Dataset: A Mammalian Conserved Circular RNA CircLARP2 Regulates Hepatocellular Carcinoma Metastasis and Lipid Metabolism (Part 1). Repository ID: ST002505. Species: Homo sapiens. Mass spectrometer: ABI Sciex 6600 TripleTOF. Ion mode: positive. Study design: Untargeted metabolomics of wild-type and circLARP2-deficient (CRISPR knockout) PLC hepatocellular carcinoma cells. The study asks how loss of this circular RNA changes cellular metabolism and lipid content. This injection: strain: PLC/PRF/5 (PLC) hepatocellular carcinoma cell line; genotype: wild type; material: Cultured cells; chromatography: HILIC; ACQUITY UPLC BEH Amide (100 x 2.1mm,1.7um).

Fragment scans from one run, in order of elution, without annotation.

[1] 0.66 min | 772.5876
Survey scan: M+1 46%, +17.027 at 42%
(184.072 862) / (184.918 20) / (186.074 20) / (318.295 20) / (318.315 41) / (603.516 41) / (603.543 41) / (603.564 20) / (631.537 41) / (631.583 41) / (713.417 20) / (713.451 20) / (729.470 41) / (744.554 102) / (744.588 61) / (744.611 41) / (772.597 999)

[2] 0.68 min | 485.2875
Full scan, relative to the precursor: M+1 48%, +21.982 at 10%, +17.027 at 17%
(78.043 39) / (85.060 39) / (89.063 39) / (91.055 194) / (105.066 39) / (133.099 999) / (147.070 39) / (149.090 39) / (149.102 39) / (171.101 77) / (256.267 307) / (284.282 39) / (284.304 155)

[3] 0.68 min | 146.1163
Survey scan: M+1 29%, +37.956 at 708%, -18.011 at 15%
(41.036 333) / (43.055 666) / (44.051 666) / (62.924 333) / (69.066 333) / (77.039 333) / (86.097 999) / (91.054 666) / (117.055 666) / (118.061 333) / (128.052 333) / (128.944 333) / (130.067 333)

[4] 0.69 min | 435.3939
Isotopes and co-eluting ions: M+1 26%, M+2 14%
(45.033 45) / (89.056 45) / (109.102 135) / (133.091 45) / (137.091 45) / (154.123 930) / (171.147 999) / (418.348 45) / (435.392 45)

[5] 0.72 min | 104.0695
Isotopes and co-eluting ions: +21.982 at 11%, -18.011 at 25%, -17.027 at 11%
(42.035 72) / (43.919 14) / (44.051 999) / (45.051 14) / (56.050 14) / (76.029 14)

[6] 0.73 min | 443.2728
(67.049 999) / (239.058 999) / (256.249 999) / (293.194 999) / (354.332 999) / (415.181 999)

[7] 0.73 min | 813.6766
(184.071 874) / (184.082 999) / (185.077 85) / (274.281 85) / (728.511 85) / (770.487 85)

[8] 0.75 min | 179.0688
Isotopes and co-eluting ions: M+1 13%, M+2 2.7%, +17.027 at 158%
(41.035 500) / (45.032 999) / (59.047 500) / (67.050 500) / (77.038 500) / (79.049 500) / (81.070 500) / (91.047 999) / (94.043 500) / (107.047 500) / (107.060 500) / (119.049 999) / (121.023 500) / (133.105 500) / (137.054 999) / (137.068 999) / (146.068 500) / (179.068 500)

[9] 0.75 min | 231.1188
(55.053 500) / (57.034 999) / (57.066 500) / (66.031 500) / (67.050 500) / (85.030 500) / (107.058 500) / (124.023 500) / (125.039 999) / (130.057 500) / (147.023 500) / (148.077 500) / (149.073 500) / (162.048 500) / (162.061 500)

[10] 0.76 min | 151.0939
(43.016 333) / (45.036 999) / (67.055 333) / (77.034 666) / (79.052 333) / (106.065 333) / (108.063 333) / (133.070 333)

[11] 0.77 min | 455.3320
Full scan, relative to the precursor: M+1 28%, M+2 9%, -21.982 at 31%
(71.085 70) / (81.067 70) / (212.226 70) / (228.197 70) / (394.403 70) / (455.326 999)

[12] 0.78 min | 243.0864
(69.074 250) / (71.048 250) / (79.046 250) / (81.073 500) / (85.029 250) / (95.084 500) / (97.060 250) / (102.087 500) / (105.066 250) / (119.077 250) / (157.066 250) / (170.066 250) / (172.080 749) / (187.105 250) / (198.063 999) / (200.087 250)

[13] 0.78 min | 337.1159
(67.056 500) / (79.054 500) / (81.071 999) / (83.085 500) / (95.081 500) / (97.099 500) / (104.054 999) / (120.091 500) / (123.117 999) / (134.077 500) / (208.083 500) / (220.077 500) / (246.096 500) / (264.087 500) / (274.079 500) / (278.064 500) / (288.274 500) / (291.113 500) / (337.117 500)

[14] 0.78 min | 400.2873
(59.049 666) / (89.063 666) / (297.303 333) / (338.344 999) / (338.354 999) / (382.370 333)

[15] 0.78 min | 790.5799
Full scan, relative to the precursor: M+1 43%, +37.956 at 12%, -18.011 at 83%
(177.108 65) / (184.076 325) / (186.074 65) / (221.131 65) / (591.351 260) / (591.368 260) / (591.402 65) / (649.519 507) / (649.540 260) / (649.562 130) / (773.531 65) / (773.562 65) / (790.582 999)

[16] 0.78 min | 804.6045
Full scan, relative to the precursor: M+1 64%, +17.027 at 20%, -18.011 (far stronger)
(133.076 161) / (184.061 161) / (184.084 161) / (220.164 161) / (221.170 161) / (353.203 321) / (503.294 161) / (591.313 161) / (591.354 804) / (591.378 161) / (787.555 161) / (787.602 321) / (790.507 161) / (790.531 161) / (790.582 321) / (804.607 999)

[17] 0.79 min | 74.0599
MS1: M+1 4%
(42.035 999) / (43.017 500) / (44.049 250) / (46.062 250) / (56.048 500) / (56.055 500) / (57.031 250) / (58.027 250) / (59.040 250) / (74.057 250)

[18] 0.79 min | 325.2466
(57.032 250) / (59.054 500) / (67.057 250) / (81.075 500) / (105.069 500) / (121.097 500) / (135.120 500) / (145.095 500) / (147.109 749) / (147.120 500) / (149.097 500) / (154.112 500) / (161.103 500) / (175.120 500) / (189.121 500) / (195.115 500) / (213.157 500) / (255.170 749) / (255.179 500) / (273.181 999) / (284.311 500) / (291.185 500)

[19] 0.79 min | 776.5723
(133.084 160) / (184.070 320) / (186.070 160) / (385.263 320) / (385.283 160) / (387.282 320) / (392.279 160) / (392.298 160) / (413.319 160) / (591.358 480) / (591.382 320) / (635.517 160) / (758.588 160) / (759.533 160) / (759.572 160) / (776.567 999)

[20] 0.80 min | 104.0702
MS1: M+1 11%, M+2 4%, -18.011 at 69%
(42.036 14) / (44.050 999)

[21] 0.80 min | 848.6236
(635.364 232) / (635.407 348) / (831.611 116) / (848.624 999)

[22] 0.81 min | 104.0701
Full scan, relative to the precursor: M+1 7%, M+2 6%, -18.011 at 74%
(42.034 17) / (44.051 999)

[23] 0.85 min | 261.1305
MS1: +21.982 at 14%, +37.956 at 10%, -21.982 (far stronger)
(43.017 262) / (55.052 262) / (57.067 262) / (67.051 262) / (70.060 262) / (71.044 262) / (72.040 262) / (73.048 262) / (79.054 761) / (81.064 262) / (83.044 262) / (85.037 262) / (88.072 262) / (91.054 999) / (95.078 262) / (96.045 262) / (107.083 262) / (130.057 262) / (132.049 262) / (136.071 500) / (148.081 500) / (187.087 500)

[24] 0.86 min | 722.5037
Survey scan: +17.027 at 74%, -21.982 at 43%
(59.059 333) / (184.074 666) / (359.240 666) / (359.253 999) / (364.248 666) / (364.262 333) / (705.461 333) / (705.494 333)

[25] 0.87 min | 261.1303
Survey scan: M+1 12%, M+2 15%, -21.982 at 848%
(70.065 999) / (93.067 500) / (119.049 500) / (173.068 999) / (174.051 500) / (198.055 500) / (243.085 500) / (243.118 500)

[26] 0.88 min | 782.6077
(86.097 77) / (146.982 77) / (184.078 999) / (186.198 39) / (262.053 39) / (341.292 39) / (523.479 39) / (526.322 39) / (577.528 155) / (599.446 39) / (599.470 116) / (599.501 232) / (599.556 116) / (641.539 39) / (641.575 77) / (697.544 39) / (721.205 39) / (723.471 591) / (723.513 836) / (780.123 116) / (780.146 77) / (780.166 77)

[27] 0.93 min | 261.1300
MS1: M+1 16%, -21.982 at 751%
(57.069 107) / (70.067 160) / (81.073 53) / (86.056 53) / (100.079 53) / (107.048 53) / (109.096 53) / (130.060 53) / (133.058 53) / (141.069 53) / (146.053 53) / (147.053 53) / (148.041 53) / (155.071 53) / (157.067 53) / (164.072 53) / (172.080 53) / (173.071 107) / (234.091 53) / (261.133 999)

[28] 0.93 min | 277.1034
(69.064 333) / (70.064 333) / (71.067 999) / (79.056 333) / (83.082 333) / (88.076 999) / (89.080 666) / (91.075 333) / (103.086 333) / (107.087 333) / (109.057 333) / (109.093 666) / (123.050 333) / (131.083 333) / (159.113 333) / (179.096 333) / (217.128 333) / (235.077 333) / (235.176 333) / (257.269 333) / (259.263 666) / (259.276 666)

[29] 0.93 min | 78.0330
(52.017 999)

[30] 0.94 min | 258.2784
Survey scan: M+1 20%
(43.052 333) / (44.051 999) / (57.066 999) / (58.068 666) / (62.061 999) / (71.087 666) / (89.060 666) / (90.089 333) / (111.078 666) / (139.074 666) / (216.119 333) / (240.278 333) / (243.085 333)

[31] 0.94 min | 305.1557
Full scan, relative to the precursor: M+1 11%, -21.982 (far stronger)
(57.067 77) / (69.064 26) / (69.072 26) / (70.065 77) / (71.066 26) / (71.082 26) / (88.073 184) / (89.073 26) / (102.085 26) / (106.082 77) / (119.086 26) / (144.005 26) / (203.102 26) / (212.224 26) / (230.250 51) / (256.262 129) / (256.276 103) / (257.262 51) / (274.274 999)

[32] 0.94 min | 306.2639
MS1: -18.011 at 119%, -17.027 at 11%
(44.047 76) / (70.061 76) / (70.067 76) / (71.086 76) / (88.079 76) / (107.077 76) / (130.064 76) / (132.097 76) / (146.116 153) / (146.123 76) / (176.092 76) / (200.191 153) / (200.205 153) / (244.204 76) / (244.217 381) / (244.233 999) / (244.252 153) / (288.248 76) / (306.267 552)

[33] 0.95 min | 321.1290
(57.070 333) / (67.050 333) / (69.067 333) / (83.090 666) / (88.070 333) / (89.053 333) / (91.048 333) / (95.082 999) / (97.102 666) / (109.102 333) / (111.118 333) / (123.052 333) / (135.105 333) / (139.110 333) / (258.271 333) / (259.279 333) / (286.088 333)

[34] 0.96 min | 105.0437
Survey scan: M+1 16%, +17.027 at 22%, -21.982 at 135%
(51.023 999)

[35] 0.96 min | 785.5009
(123.058 274) / (184.072 999) / (185.069 137) / (185.090 206) / (256.260 274) / (318.305 274) / (551.293 69) / (551.326 69) / (607.365 69) / (607.386 137) / (663.402 137) / (663.445 405) / (726.483 69) / (726.525 69)

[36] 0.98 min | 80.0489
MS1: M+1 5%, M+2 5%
(42.035 13) / (44.979 40) / (45.982 91) / (46.995 224) / (47.999 237) / (48.974 122) / (49.002 13) / (49.975 40) / (50.012 13) / (51.025 76) / (53.039 547) / (62.012 66) / (62.992 40) / (63.021 13) / (63.996 234) / (64.998 403) / (65.973 13) / (78.033 53) / (80.047 999)

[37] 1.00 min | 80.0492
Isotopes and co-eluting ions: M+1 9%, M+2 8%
(46.996 109) / (47.995 109) / (48.977 55) / (49.972 55) / (53.041 219) / (63.996 55) / (64.998 109) / (78.029 55) / (80.053 999)

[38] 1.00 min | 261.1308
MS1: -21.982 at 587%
(70.060 500) / (70.064 999) / (141.068 500) / (145.078 500) / (149.093 500)

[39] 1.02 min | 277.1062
(57.064 333) / (70.067 333) / (86.096 333) / (105.063 333) / (107.077 333) / (107.089 333) / (108.092 333) / (132.081 333) / (149.023 333) / (157.080 333) / (159.113 333) / (173.138 333) / (205.093 333) / (217.157 333) / (235.163 666) / (235.176 999) / (259.270 666)

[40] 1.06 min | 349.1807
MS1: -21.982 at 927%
(45.032 22) / (69.071 22) / (86.104 22) / (111.057 22) / (149.060 22) / (219.166 22) / (220.187 22) / (303.078 22) / (305.153 22) / (331.150 22) / (349.176 999)

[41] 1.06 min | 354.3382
(44.049 48) / (55.058 48) / (58.072 48) / (59.050 95) / (69.067 48) / (70.062 143) / (71.083 48) / (81.069 48) / (87.041 48) / (88.072 48) / (93.068 48) / (101.051 48) / (106.083 143) / (119.080 48) / (120.064 48) / (135.084 48) / (272.070 95) / (310.308 95) / (336.307 143) / (336.333 95) / (337.132 95) / (354.342 999)

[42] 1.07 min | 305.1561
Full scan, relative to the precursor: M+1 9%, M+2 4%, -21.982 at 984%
(57.065 20) / (81.071 40) / (88.076 20) / (89.063 40) / (91.048 20) / (92.051 20) / (111.004 40) / (129.016 20) / (164.908 20) / (202.146 20) / (277.123 20) / (287.304 20) / (305.153 999)

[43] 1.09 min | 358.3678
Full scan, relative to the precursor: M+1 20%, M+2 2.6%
(57.067 8) / (70.062 11) / (88.076 30) / (102.092 9) / (106.085 32) / (340.355 47) / (358.364 999)

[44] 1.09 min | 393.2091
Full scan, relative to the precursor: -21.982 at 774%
(83.054 44) / (295.322 88) / (360.367 44) / (376.242 244) / (376.269 175) / (393.206 999)

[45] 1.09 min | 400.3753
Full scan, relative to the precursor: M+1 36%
(69.064 250) / (85.021 500) / (89.055 250) / (102.092 250) / (116.048 250) / (229.096 250) / (256.258 250) / (281.274 250) / (302.281 250) / (338.339 999) / (338.362 250) / (364.337 250) / (382.337 250)

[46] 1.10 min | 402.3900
(45.037 302) / (59.045 151) / (60.040 151) / (87.041 302) / (89.063 604) / (103.034 151) / (103.077 302) / (120.060 302) / (133.073 151) / (133.084 453) / (147.104 151) / (177.119 151) / (195.119 151) / (226.206 151) / (282.244 151) / (283.172 151) / (283.253 302) / (283.262 151) / (340.363 999) / (340.376 151) / (366.354 453) / (384.381 302)

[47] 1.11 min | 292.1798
(45.031 125) / (106.065 500) / (157.078 375) / (160.111 999) / (160.122 375) / (230.231 125) / (230.250 125) / (242.236 125) / (242.254 250) / (244.252 250) / (244.266 125)

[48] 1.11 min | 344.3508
(44.901 13) / (45.031 485) / (87.045 32) / (89.057 999) / (106.086 13) / (133.088 391) / (177.112 42) / (283.168 13) / (327.194 13) / (344.354 69)

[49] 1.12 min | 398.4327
(149.019 333) / (182.015 333) / (262.256 333) / (336.326 333) / (341.359 333) / (359.362 999)

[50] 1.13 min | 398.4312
(60.042 25) / (119.090 25) / (120.065 25) / (133.084 25) / (182.023 25) / (230.241 51) / (258.282 25) / (332.330 51) / (336.313 25) / (341.012 25) / (398.437 999)

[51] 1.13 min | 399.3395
(59.054 333) / (71.082 333) / (86.095 333) / (89.055 333) / (101.056 333) / (105.066 333) / (111.047 666) / (296.284 999) / (296.294 333) / (337.332 333) / (381.318 333) / (381.420 333) / (399.335 333)

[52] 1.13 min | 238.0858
(45.032 666) / (57.070 333) / (59.047 666) / (60.051 333) / (87.039 333) / (89.060 999) / (100.019 333) / (211.086 666)

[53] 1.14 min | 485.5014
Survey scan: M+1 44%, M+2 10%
(87.044 20) / (89.057 20) / (133.102 78) / (228.229 59) / (240.224 20) / (256.260 999) / (284.302 59) / (402.382 20)

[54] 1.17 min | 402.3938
(45.037 382) / (59.043 191) / (87.039 191) / (89.059 954) / (102.087 191) / (103.036 191) / (103.076 382) / (103.080 191) / (111.042 191) / (120.068 382) / (133.084 954) / (147.111 191) / (177.110 191) / (283.274 191) / (314.336 191) / (317.330 382) / (340.360 999) / (384.364 191) / (384.387 382)

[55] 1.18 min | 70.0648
(41.037 80) / (42.035 80) / (43.053 120) / (44.048 40) / (53.034 40) / (54.034 80) / (68.052 120) / (70.063 999)

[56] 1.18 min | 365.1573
(116.051 333) / (120.072 333) / (130.083 333) / (267.277 999) / (267.297 333)

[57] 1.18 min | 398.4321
(85.025 48) / (102.054 48) / (120.069 95) / (214.113 48) / (230.241 48) / (256.269 95) / (309.074 48) / (398.433 999)

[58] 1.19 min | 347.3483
(70.060 75) / (70.069 75) / (88.073 150) / (90.069 75) / (103.091 75) / (109.105 75) / (114.071 75) / (146.116 75) / (180.118 75) / (198.160 75) / (212.128 75) / (244.138 75) / (253.073 75) / (259.276 75) / (275.273 75) / (284.294 150) / (285.299 999) / (299.295 75) / (311.299 225) / (329.319 300)

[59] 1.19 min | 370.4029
(89.051 64) / (102.054 64) / (202.208 64) / (230.245 64) / (370.404 999)

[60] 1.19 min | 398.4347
(83.085 500) / (109.096 500) / (182.028 500) / (230.237 500) / (256.262 500) / (312.321 500) / (374.339 500) / (374.358 999) / (374.401 999)
